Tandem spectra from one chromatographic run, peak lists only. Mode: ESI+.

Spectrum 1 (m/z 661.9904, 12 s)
strong (>30%): 622.0307
medium (5-30%): 119.0254 188.9252 191.9512 206.9718 232.9246 234.9651 250.9321 268.9804 274.9289 276.9799 289.9380 334.8390 336.9506 380.9083 394.9635 417.1244 446.8547 450.8353 475.9998 476.8241 483.1982 510.8432 525.2690 530.2007 540.0082 550.9015 558.7221 586.4761 659.3929
weak (<5%): 207.0593 212.9799 413.9631 659.9871

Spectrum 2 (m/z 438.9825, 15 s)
strong (>30%): 403.0055
medium (5-30%): 80.9456 261.0072 381.0190 404.0081
weak (<5%): 82.9430 134.0188 134.9752 134.9998 154.9699 162.0502 164.9286 191.0423 203.0570 204.9518 222.8838 224.8794 252.9149 256.8228 257.9379 258.9857 260.0917 260.9414 261.0480 264.8530 280.8528 324.0422 337.0602 356.9932 379.8979 382.0106 390.9751 397.0012 400.9284 405.0150 429.0338

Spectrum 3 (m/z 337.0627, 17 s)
strong (>30%): 337.0630
medium (5-30%): 204.0251 279.0578
weak (<5%): 132.0026 134.0197 138.0532 146.0169 158.9205 160.0342 164.0361 175.0455 178.0089 182.0444 188.0514 189.0549 195.0782 203.0474 203.0764 205.0264 217.0559 219.0593 221.0354 221.0909 233.0508 235.0683 247.0649 253.0420 261.0468 265.0625 277.0388 278.0593 280.0610 291.0479 293.0709 296.3203 319.0485

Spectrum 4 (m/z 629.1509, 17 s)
strong (>30%): 337.0626
medium (5-30%): 315.0814 338.0654 629.1530
weak (<5%): 203.0546 247.0718 279.0562 316.0850 339.0613

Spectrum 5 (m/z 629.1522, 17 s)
strong (>30%): 337.0624
medium (5-30%): 315.0810 338.0664 629.1552
weak (<5%): 204.0242 279.0562 316.0848 339.0651

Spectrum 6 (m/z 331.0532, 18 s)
strong (>30%): 331.0538
medium (5-30%): 225.0535 269.0446 287.0573 305.0662
weak (<5%): 115.0025 150.0168 150.9812 154.0154 158.0150 169.0639 170.0671 181.0625 182.0107 183.0228 195.0421 196.0318 201.0573 204.0587 208.0443 212.9985 214.0524 216.0568 217.0863 226.0594 234.9710 243.0670 244.0681 245.0462 245.8937 251.0423 261.0750 279.0810 289.0399 306.0764 323.0928

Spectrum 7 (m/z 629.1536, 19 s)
strong (>30%): 337.0629
medium (5-30%): 315.0821 338.0641 629.1503
weak (<5%): 204.0246 279.0576 316.0857 339.0640

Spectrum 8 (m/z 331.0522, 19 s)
strong (>30%): 331.0535
medium (5-30%): 207.0436 215.0700 225.0521 243.0636 269.0474 287.0579 305.0673
weak (<5%): 97.9960 124.0058 125.9854 128.0033 152.0384 153.9958 155.0501 157.0650 161.0373 166.0724 172.0277 183.0561 185.0224 195.0449 199.0425 199.0771 200.0114 206.0388 213.0523 217.0905 231.0770 232.0391 250.1706 251.0322 252.0436 261.0782 279.0841 323.0741

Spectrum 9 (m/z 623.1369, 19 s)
strong (>30%): 331.0486 623.1362
medium (5-30%): 225.0548 287.0563 305.0687 332.0504 337.0637 349.0558 540.0066
weak (<5%): 181.0666 229.9247 243.9435 251.0314 269.0460 269.9366 287.9521 288.0566 289.9389 290.9260 311.9470 331.9569 333.0536 335.0374 351.9649 353.9595 373.9663 410.0284 413.9738 455.9888 475.9975 477.9909 541.0109 558.0130

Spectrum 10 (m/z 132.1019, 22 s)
strong (>30%): 86.0955 132.1017
medium (5-30%): 87.0995
weak (<5%): 86.0576

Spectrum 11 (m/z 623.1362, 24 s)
strong (>30%): 331.0464 540.0026 623.1373
medium (5-30%): 267.9449 269.0461 287.0558 305.0688 332.0491 333.0517 349.0556 393.9749 413.9821 455.9881 477.9898 558.0113
weak (<5%): 225.0542 227.9209 243.0666 247.9339 250.9106 289.9431 311.9468 331.9632 337.0596 351.9615 373.9688 475.9958

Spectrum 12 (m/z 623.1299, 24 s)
strong (>30%): 331.0471 540.0043 623.1346
medium (5-30%): 243.0653 269.0428 287.0601 305.0685 332.0537 349.0583 475.9955 477.9872 558.0146
weak (<5%): 225.0570 227.9288 333.0529 351.9585 393.9686 413.9764

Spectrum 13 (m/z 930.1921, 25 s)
strong (>30%): 293.0992
medium (5-30%): 294.1061 315.0838 316.0789 349.0132 351.0034 353.0411 638.1028 639.1085 645.1010 645.1464 667.1138
weak (<5%): 160.0624 293.0539 294.0647 314.9989 345.0569 594.1007 598.0031 631.1545 634.1000 635.8390 636.1031 637.9609 643.9996 661.0925 670.0631 673.1297 689.0837 690.0822 698.0345 721.0122 735.0104 754.1564

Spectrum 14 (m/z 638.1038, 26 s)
strong (>30%): 293.0992
medium (5-30%): 132.0670 147.9254 160.0612 161.0607 294.1046 315.0805 331.0411 346.0276 349.0597 474.3156
weak (<5%): 242.0215 293.0406 295.9673 296.2067 349.0238

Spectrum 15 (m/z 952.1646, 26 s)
strong (>30%): 315.0810 661.0839
medium (5-30%): 293.0984 369.0085 645.1205 660.0867 662.0812
weak (<5%): 160.0580 182.8487 222.2569 316.0756 318.1293 318.2299 331.0384 370.0190 375.0122 415.9556 420.0531 439.2047 483.1223 528.0172 528.0512 585.1927 607.0649 607.1674 629.1497 656.0978 661.9312 665.0837 667.1200 683.0778 712.0463 719.0771 727.1026 773.1017 868.9699

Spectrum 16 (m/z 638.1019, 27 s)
strong (>30%): 293.1003
medium (5-30%): 132.0681 160.0543 160.0677 294.1010 315.0806 328.9506 337.0703 349.0244 349.0537 506.1061
weak (<5%): 161.0637 247.0919 304.1250 305.0371 347.0226 351.0028

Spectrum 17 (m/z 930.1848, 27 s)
strong (>30%): 293.1014 315.0843
medium (5-30%): 160.0599 294.1015 315.0449 316.0756 331.0596 349.0215 353.0222 371.0423 622.0263 636.1146 638.1031 639.0898 639.1189 661.1015 683.0833
weak (<5%): 247.0971 277.1473 282.1143 318.3502 332.0524 342.0139 423.7668 447.0459 539.1785 619.0459 635.1113 645.1194 651.1011 666.9918 667.0945 669.1106 690.0774 698.0338 740.0140

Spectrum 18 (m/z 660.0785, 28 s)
strong (>30%): 315.0786
medium (5-30%): 175.9403 223.0410 275.9770 284.0091 298.2332 316.0591 317.0646 369.0095 424.0422 528.0504 558.0132 562.2166 658.2388
weak (<5%): 182.0429 324.0510 349.0491 359.0487 387.0034 405.0180 481.9249

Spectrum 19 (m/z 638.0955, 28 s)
strong (>30%): 293.1007
medium (5-30%): 160.0595 161.0630 212.1305 294.1108 315.0834 445.0506
weak (<5%): 132.0336 133.0686 327.1393 328.7363 347.0168 355.0209 477.0259 596.1249

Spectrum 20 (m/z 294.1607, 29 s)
strong (>30%): 132.0656 160.0610
medium (5-30%): 161.0633
weak (<5%): 88.0384 114.0542 133.0689 134.0439 162.0649 247.0942 276.1458

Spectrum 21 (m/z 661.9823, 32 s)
strong (>30%): 315.0833
medium (5-30%): 243.9764 247.0801 282.0201 306.8480 315.0098 316.0820 317.0911 326.9818 354.9291 361.0216 413.9767 523.0196 538.0220 574.9792 597.9833 602.0041 602.0682 621.9309 622.0341 659.9873 660.0623
weak (<5%): 91.1014 227.9261 367.1566 368.9855 375.0097 386.9431 546.0445

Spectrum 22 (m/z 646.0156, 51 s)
strong (>30%): 644.0121
medium (5-30%): 643.9514
weak (<5%): 370.9255 456.8845 488.9123 529.4212 533.8896 557.8860 563.9716 570.2241 581.9819 612.7550 614.0305 634.9589 643.0293 644.2134

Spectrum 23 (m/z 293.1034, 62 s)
strong (>30%): 132.0638 160.0623 293.1005
medium (5-30%): 102.0486 135.0460 136.9196 161.0652 220.9103 291.1703
weak (<5%): 114.0537 247.0928

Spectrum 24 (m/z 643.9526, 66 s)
strong (>30%): 124.0402 310.8352 422.8165 422.9649 488.9828 526.9561 532.8615 533.7666 569.9034 598.8757 620.3968

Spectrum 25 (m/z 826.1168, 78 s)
strong (>30%): 205.0966 622.0267
medium (5-30%): 80.9480 146.0565 163.7935 188.0728 189.0710 203.0535 204.9903 205.8330 206.0966 339.0334 389.9731 470.8086 478.9778 544.7908 558.0224 580.9179 608.9182 612.7536 623.0250 637.3665 644.0056 645.0127 661.3346 671.3453 678.6968 698.8712 706.8730 743.0041 772.7488 776.9149
weak (<5%): 468.8164 804.8467

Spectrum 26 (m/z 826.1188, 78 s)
strong (>30%): 205.0979 622.0330 644.0157
medium (5-30%): 188.0736 204.1213 251.0634 356.9445 371.9672 526.0428 539.9995 546.3658 564.9819 578.6261 610.9172 621.7411 622.9681 623.0201 624.0400 645.0059 646.3652 664.8290 685.9539 750.0273 757.6041 797.9358 815.0498
weak (<5%): 147.0636 484.8362 609.1122 620.0688 621.9279 645.9437 649.6881 680.9381 736.9590 768.7458

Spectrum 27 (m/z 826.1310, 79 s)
strong (>30%): 622.0276
medium (5-30%): 188.0707 205.0964 483.9461 599.9019 623.0439 624.0247 644.0046
weak (<5%): 138.1337 203.0532 206.1038 207.1117 227.0756 356.9370 410.1880 496.8932 507.1166 516.9207 524.8552 554.9864 558.0080 581.0110 584.8567 622.6395 624.8648 672.9296 728.7479 809.2695

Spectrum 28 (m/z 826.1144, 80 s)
strong (>30%): 622.0320
medium (5-30%): 188.0677 205.0986 249.0556 623.0297 644.0258
weak (<5%): 143.0560 147.0026 189.0742 203.0526 206.0970 209.1201 247.0821 300.8369 390.9832 415.9624 447.0824 534.9907 536.8513 553.1127 562.0239 567.0818 609.7592 618.8790 621.8099 646.8217 657.0259 672.3817 678.3005 723.5760 734.0928 736.8755 755.9405 763.0251 768.6956 771.6433

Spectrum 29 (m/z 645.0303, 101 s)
strong (>30%): 645.0249
medium (5-30%): 326.0411 440.8049 510.8152 546.9189 562.8192 598.7993 629.8588

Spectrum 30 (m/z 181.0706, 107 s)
strong (>30%): 159.9686 181.0746
medium (5-30%): 90.9485 97.9683 124.0541 131.9763 141.9580

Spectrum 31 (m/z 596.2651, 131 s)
strong (>30%): 596.2696
medium (5-30%): 201.1264 228.8667 244.0052 258.1835 259.1871 331.0541 397.8434 423.9431 441.0563 447.5029 450.0090 460.8600 472.9600 478.5707 510.9084 561.2465 574.5962
weak (<5%): 536.9726

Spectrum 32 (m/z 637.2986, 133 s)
strong (>30%): 258.1860 637.2953
medium (5-30%): 201.1280 259.1890 434.2178
weak (<5%): 258.0052 307.9366 312.9497 318.9507 352.7664 357.8966 418.0700 435.2143 458.5056 480.9118 480.9905 515.9685 516.9009 532.2492 535.7698 553.8943 564.1548 592.6163 612.9919 614.2358 617.2896 620.9923

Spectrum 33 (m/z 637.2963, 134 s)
strong (>30%): 258.1852 637.2987
medium (5-30%): 201.1283 259.1876 434.2226
weak (<5%): 135.0052 185.0922 186.0767 202.1274 204.0956 218.7844 226.9565 284.9616 298.9553 326.0571 337.2278 398.8747 486.4259 516.8987 524.9569 529.0208 529.7898 531.0170 533.1749 533.9572 554.8846 577.2611 581.2062 594.3339 602.0305 611.7128 625.8305 630.7872 633.8585 634.4666

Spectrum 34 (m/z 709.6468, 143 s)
strong (>30%): 106.0497 129.1046 635.5152 638.9243 707.2153
medium (5-30%): 86.0991 102.0537 187.0715 217.0826 258.1136 408.2708 503.2413 621.9836 628.3699 633.1334 638.7264 649.5229 655.7505 655.9366 656.1386 656.3612 658.5118 661.2862 661.3451 662.1475 680.8513 686.1811 695.0862 695.2170 707.9329 709.6385

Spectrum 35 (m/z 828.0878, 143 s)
strong (>30%): 240.1371 828.0811
medium (5-30%): 129.0845 129.1040 159.0775 185.0925 187.0752 205.0712 212.1016 214.0828 217.0818 244.1313 274.1177 313.1878 466.2718 619.3310 644.0173 656.3591 678.9138 685.8464 686.8701 712.8375 740.1872 745.6281 747.0175 748.3718 750.7659 784.5876 789.2406 799.6705 810.3984 812.1432 820.1751 825.0987 825.4229 825.6760

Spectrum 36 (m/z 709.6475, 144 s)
strong (>30%): 106.0502 129.1028 152.0740 195.1147 211.1400 226.9488 382.0207 405.9478 488.2024 494.2239 518.2943 522.2662 549.0335 589.9824 615.7314 618.6384 624.3670 648.7852 655.9500 674.9390 690.8874 694.9438 695.2219 701.5220 703.1787 704.0325 707.0814 707.2191 707.2957 707.3662 707.5128 709.6512

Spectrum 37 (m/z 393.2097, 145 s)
strong (>30%): 393.2092
medium (5-30%): 134.0877
weak (<5%): 257.0327 294.9639 308.9720 328.1241

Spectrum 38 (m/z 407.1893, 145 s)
strong (>30%): 407.1916
medium (5-30%): 148.0603 236.8721 288.2050 292.9399 322.1935 349.1881 405.2305
weak (<5%): 81.0723 147.0041 165.0150 175.0894 175.1224 208.0581 242.9030 297.0278 326.1118 327.1432 335.1243 337.0589 357.1139 359.2386 365.6987 399.2540 401.2073 405.2758

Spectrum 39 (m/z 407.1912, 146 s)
strong (>30%): 407.1864
medium (5-30%): 129.1028 157.0494 158.0962 195.1316 202.0967 213.0773 244.0413 288.2047 289.0194 289.1117 300.0657 301.1320 301.2299 323.1979 339.1925 364.0001 365.0117 386.8776 400.2461 405.2650
weak (<5%): 326.1123 376.8759

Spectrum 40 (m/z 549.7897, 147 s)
strong (>30%): 549.7891
medium (5-30%): 110.0699 138.0726 158.9267 159.0906 170.0568 218.1070 247.1129 278.2312 297.1509 304.9348 308.9847 314.9980 324.1530 414.8709 483.0504 495.2764 498.1992 542.7653 548.0222
weak (<5%): 167.0917 254.1546 256.1314 256.9443 288.2050 293.0032 385.2567 386.9989 415.9848 418.0070 427.0028 455.2179 509.2499 523.7730 547.3643

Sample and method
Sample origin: Homo sapiens
MS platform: maXis
Preparation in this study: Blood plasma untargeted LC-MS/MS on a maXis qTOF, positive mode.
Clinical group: after antibiotics
Treatment: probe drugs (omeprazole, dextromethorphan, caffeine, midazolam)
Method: LC-MS/MS positive mode maXis
Material: blood plasma
Time: 300 min after dosing
Data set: INN - Drug Metabolism Blood
